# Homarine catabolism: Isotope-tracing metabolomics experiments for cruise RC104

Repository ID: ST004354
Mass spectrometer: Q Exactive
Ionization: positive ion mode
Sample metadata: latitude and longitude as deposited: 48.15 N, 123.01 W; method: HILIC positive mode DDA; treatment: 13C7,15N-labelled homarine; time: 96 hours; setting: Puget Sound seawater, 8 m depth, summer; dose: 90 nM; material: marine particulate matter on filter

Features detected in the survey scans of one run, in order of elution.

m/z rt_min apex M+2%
127.0727 11.38 1.1e4 -
133.9679 11.38 1.1e4 -
343.0054 11.38 1.1e4 -
250.1282 11.40 3.5e4 -
366.4981 11.40 3.1e4 -
95.5459 11.40 2.2e4 -
230.0785 11.40 1.4e4 -
216.0951 11.40 1.4e4 -
284.1061 11.40 9.8e3 -
115.9576 11.43 8.0e4 -
316.0557 11.43 6.3e4 -
184.0731 11.43 6.0e4 -
157.9872 11.43 2.7e4 -
208.9840 11.43 2.1e4 -
124.9998 11.43 2.0e4 -
184.9840 11.43 1.9e4 -
599.0207 11.43 1.7e4 -
294.0166 11.43 1.2e4 -
195.0065 11.43 1.2e4 -
168.9538 11.45 6.3e4 -
60.0581 11.45 6.2e4 -
259.1071 11.45 5.1e4 -
60.0815 11.45 4.9e4 -
183.1603 11.45 3.8e4 -
104.3825 11.45 3.8e4 -
133.0737 11.45 3.0e4 -
600.0191 11.45 2.2e4 -
199.9608 11.45 1.6e4 -
128.9831 11.45 1.6e4 -
290.9374 11.45 1.5e4 -
154.1337 11.45 1.4e4 -
130.9801 11.45 1.1e4 -
86.0969 11.46 8.0e4 -
198.0970 11.46 4.7e4 -
108.0810 11.46 4.1e4 -
103.1233 11.46 3.1e4 -
115.0588 11.46 3.1e4 -
318.0530 11.46 3.0e4 -
358.5094 11.46 1.7e4 -
197.9638 11.46 1.4e4 -
131.1179 11.48 7.2e4 -
107.0527 11.48 5.4e4 -
172.0065 11.48 4.7e4 -
236.9864 11.48 3.2e4 -
131.0815 11.48 2.6e4 -
218.1384 11.48 2.5e4 -
292.0195 11.48 2.4e4 -
608.0078 11.48 2.3e4 -
175.0712 11.48 2.2e4 -
761.0261 11.48 1.8e4 -
502.0015 11.48 1.5e4 -
722.0511 11.48 1.5e4 -
130.1338 11.48 1.5e4 -
110.0715 11.48 1.4e4 -
215.0888 11.48 1.3e4 -
315.8795 11.48 1.3e4 -
107.0875 11.48 1.1e4 -
173.9914 11.48 1.1e4 -
170.0095 11.50 6.9e4 -
209.9804 11.50 6.2e4 -
185.9804 11.50 5.2e4 -
156.9774 11.50 5.1e4 -
100.1124 11.50 4.7e4 -
115.5573 11.50 3.7e4 -
125.1073 11.50 3.4e4 -
84.0578 11.50 2.8e4 -
174.0104 11.50 2.3e4 -
186.9710 11.50 2.2e4 -
123.0488 11.50 1.9e4 -
288.9328 11.50 1.8e4 -
313.8823 11.50 1.6e4 -
223.9607 11.50 1.4e4 -
291.9328 11.52 5.5e4 -
74.0606 11.52 2.7e4 -
213.9810 11.52 2.5e4 -
200.9620 11.52 2.1e4 -
170.1287 11.52 1.6e4 -
200.0011 11.52 1.6e4 -
140.0817 11.52 1.5e4 -
214.0172 11.52 1.3e4 -
160.9767 11.52 1.3e4 -
170.9575 11.54 8.0e4 -
82.0142 11.54 7.7e4 -
174.9944 11.54 7.5e4 -
73.0766 11.54 7.0e4 -
221.9569 11.54 6.8e4 -
293.9299 11.54 5.5e4 -
142.0071 11.54 5.1e4 -
176.9915 11.54 2.9e4 -
301.9058 11.54 2.9e4 -
202.0033 11.54 2.6e4 -
265.9291 11.54 2.3e4 -
103.0869 11.54 1.5e4 -
258.9895 11.54 1.5e4 -
275.9554 11.54 1.2e4 -
287.9320 11.57 6.6e4 -
73.5323 11.57 5.5e4 -
189.0274 11.57 5.1e4 -
200.0430 11.57 4.0e4 -
198.9649 11.57 3.6e4 -
303.9029 11.57 2.7e4 -
76.0763 11.57 2.7e4 -
117.9546 11.57 2.6e4 -
295.9272 11.57 2.5e4 -
187.9841 11.57 2.4e4 -
250.9064 11.57 2.3e4 -
191.0246 11.57 2.0e4 -
293.9235 11.57 1.9e4 -
202.0405 11.57 1.8e4 -
277.9525 11.57 1.7e4 -
307.9037 11.57 1.5e4 -
303.9094 11.57 1.5e4 -
332.0749 11.57 1.2e4 -
186.0274 11.59 7.2e4 -
259.9864 11.59 3.2e4 -
257.9893 11.59 3.1e4 -
206.1021 11.59 2.9e4 -
235.1038 11.59 2.7e4 -
252.9035 11.59 2.6e4 -
305.9066 11.59 2.0e4 -
240.0223 11.61 5.9e4 59
151.0351 11.61 5.3e4 -
129.0658 11.61 3.2e4 -
280.0429 11.61 2.9e4 -
224.9943 11.61 2.3e4 -
127.0213 11.61 1.8e4 -
242.9865 11.61 1.7e4 -
145.0010 11.61 1.5e4 -
99.9802 11.61 1.4e4 -
146.0809 11.61 1.3e4 -
214.9743 11.64 7.6e4 -
167.0484 11.64 4.5e4 -
246.0217 11.64 4.5e4 -
216.9715 11.64 3.3e4 -
179.0537 11.64 3.1e4 -
189.0177 11.64 2.4e4 -
84.0578 11.64 2.3e4 -
155.0870 11.64 2.2e4 -
160.0733 11.64 2.0e4 -
303.1183 11.64 1.9e4 -
91.0527 11.64 1.5e4 -
60.0674 11.64 1.2e4 -
153.0899 11.66 7.8e4 -
117.1136 11.66 4.8e4 -
184.0453 11.66 3.9e4 -
140.0667 11.66 2.6e4 -
321.1056 11.66 2.3e4 -
376.0142 11.66 2.0e4 -
127.0189 11.66 2.0e4 -
178.0823 11.66 1.2e4 -
217.1292 11.66 1.2e4 -
283.1150 11.66 1.2e4 -
304.0873 11.66 1.2e4 -
91.0951 11.66 9.6e3 -
123.0151 11.66 9.6e3 -
143.0106 11.68 7.2e4 -
142.0540 11.68 6.9e4 -
314.9973 11.68 6.3e4 -
83.0150 11.68 3.4e4 -
168.0252 11.68 2.2e4 -
288.0345 11.68 2.0e4 -
158.9859 11.68 2.0e4 -
98.0968 11.68 1.9e4 -
254.9985 11.68 1.6e4 -
164.6118 11.68 1.5e4 -
123.3940 11.68 1.4e4 -
144.1381 11.68 1.1e4 -
137.0563 11.68 1.0e4 -
184.0027 11.68 8.2e3 -
239.0210 11.70 7.9e4 -
269.0101 11.70 6.0e4 35
202.1071 11.70 4.4e4 -
195.0684 11.70 4.2e4 -
241.0186 11.70 4.1e4 -
138.0273 11.70 2.8e4 -
188.9910 11.70 1.6e4 -
185.0258 11.70 1.5e4 -
237.0005 11.70 1.2e4 -
234.1333 11.70 1.2e4 -
201.0747 11.70 1.1e4 -
201.0010 11.70 9.8e3 -
133.0633 11.70 9.6e3 -
318.1116 11.72 6.3e4 -
240.9979 11.72 4.5e4 -
284.9876 11.72 4.2e4 -
237.9870 11.72 3.9e4 -
233.9802 11.72 2.1e4 -
453.9735 11.72 1.3e4 -
334.1259 11.72 1.3e4 -
216.1228 11.72 1.0e4 -
142.0019 11.72 9.0e3 -
152.0930 11.72 8.5e3 -
222.0239 11.72 8.2e3 -
231.9827 11.75 6.5e4 -
199.0057 11.75 5.6e4 -
328.9773 11.75 4.4e4 -
201.0387 11.75 3.1e4 -
140.0041 11.75 2.4e4 -
157.9792 11.75 2.3e4 -
131.0468 11.75 2.1e4 -
